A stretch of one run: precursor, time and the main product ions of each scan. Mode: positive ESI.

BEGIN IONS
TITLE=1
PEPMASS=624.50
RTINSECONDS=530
377.749 55
420.275 37
577.371 54
577.873 49
586.376 94
586.877 69
598.393 79
605.354 35
605.862 35
606.344 42
608.375 75
613.372 45
615.279 999
616.284 334
616.395 64
617.281 219
617.401 60
618.280 56
END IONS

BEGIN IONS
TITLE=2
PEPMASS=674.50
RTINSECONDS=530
133.086 244
632.909 382
633.411 418
633.913 199
635.385 330
641.912 647
642.414 594
642.916 290
644.407 190
652.408 999
652.902 274
653.412 463
654.365 590
655.371 257
657.369 302
661.398 242
671.886 240
672.389 213
END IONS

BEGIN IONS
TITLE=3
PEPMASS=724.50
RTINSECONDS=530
688.446 91
688.945 83
689.447 45
697.450 145
697.951 120
698.452 74
701.395 170
702.400 67
708.441 58
708.942 47
709.467 213
710.461 123
716.429 52
716.932 49
717.369 999
718.374 360
719.375 198
720.383 70
END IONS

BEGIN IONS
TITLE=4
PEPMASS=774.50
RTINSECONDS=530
743.975 395
744.475 395
744.979 202
750.459 442
751.466 232
752.467 179
752.981 618
753.484 615
753.981 325
754.485 165
763.453 163
763.967 168
764.469 188
765.433 999
766.438 509
767.448 230
772.470 185
772.970 134
END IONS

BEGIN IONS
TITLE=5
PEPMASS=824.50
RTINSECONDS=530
798.495 201
799.508 566
800.010 498
800.507 352
800.990 191
804.477 239
807.489 225
808.512 999
809.015 851
809.514 572
810.014 284
810.503 185
818.483 193
819.498 271
819.999 235
820.528 746
821.524 483
822.518 225
END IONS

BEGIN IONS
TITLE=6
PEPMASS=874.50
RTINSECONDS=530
820.530 70
838.542 227
839.543 129
850.523 66
853.509 62
855.043 99
855.543 99
856.031 71
860.525 999
861.530 556
862.529 184
863.537 94
864.048 182
864.548 182
865.048 113
865.543 68
872.539 64
872.869 59
END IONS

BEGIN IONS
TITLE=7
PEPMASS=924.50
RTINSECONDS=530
902.520 295
904.469 999
905.473 500
905.557 302
906.527 463
909.561 410
909.899 398
910.230 355
910.573 541
911.075 475
911.567 418
914.896 335
915.235 427
915.558 404
918.562 361
919.586 914
920.086 808
920.587 659
END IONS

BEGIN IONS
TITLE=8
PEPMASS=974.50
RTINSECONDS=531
602.204 36
789.272 66
806.297 87
932.607 51
949.616 148
950.613 150
951.606 81
951.924 40
952.255 55
952.595 73
957.572 40
964.452 86
965.442 47
966.610 54
971.378 999
971.597 606
972.381 472
972.599 395
END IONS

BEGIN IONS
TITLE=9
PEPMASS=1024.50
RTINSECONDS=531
989.279 172
989.611 204
989.945 130
1001.579 159
1005.583 208
1006.093 132
1007.659 200
1008.658 235
1009.337 999
1010.330 527
1011.327 395
1013.596 135
1014.608 154
1015.399 904
1016.396 477
1017.400 221
1021.298 141
1022.614 164
END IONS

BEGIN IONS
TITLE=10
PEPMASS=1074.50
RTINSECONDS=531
1042.660 189
1050.481 180
1051.476 475
1052.754 342
1053.013 662
1053.266 999
1053.516 715
1053.766 445
1054.011 329
1054.263 209
1060.677 808
1061.665 651
1062.657 236
1063.265 296
1063.518 275
1063.769 187
1064.012 190
1070.444 214
END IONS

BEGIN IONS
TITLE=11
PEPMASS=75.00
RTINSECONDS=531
53.001 95
53.038 53
55.051 25
56.050 43
58.065 23
59.050 999
60.045 45
60.081 60
61.038 128
65.036 58
69.043 130
70.063 110
72.045 32
END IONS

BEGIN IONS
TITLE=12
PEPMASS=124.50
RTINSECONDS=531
51.021 77
58.064 702
59.048 379
59.070 228
65.037 164
70.065 208
72.081 123
73.063 170
84.044 83
84.082 90
91.052 99
93.034 91
106.066 83
109.008 94
116.072 67
118.085 999
120.081 89
121.028 184
END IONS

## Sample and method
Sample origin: Homo sapiens
Mass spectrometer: TripleTOF 5600+
Method: SWATH positive mode
Material: serum
Clinical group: NASH without carcinoma
Dataset: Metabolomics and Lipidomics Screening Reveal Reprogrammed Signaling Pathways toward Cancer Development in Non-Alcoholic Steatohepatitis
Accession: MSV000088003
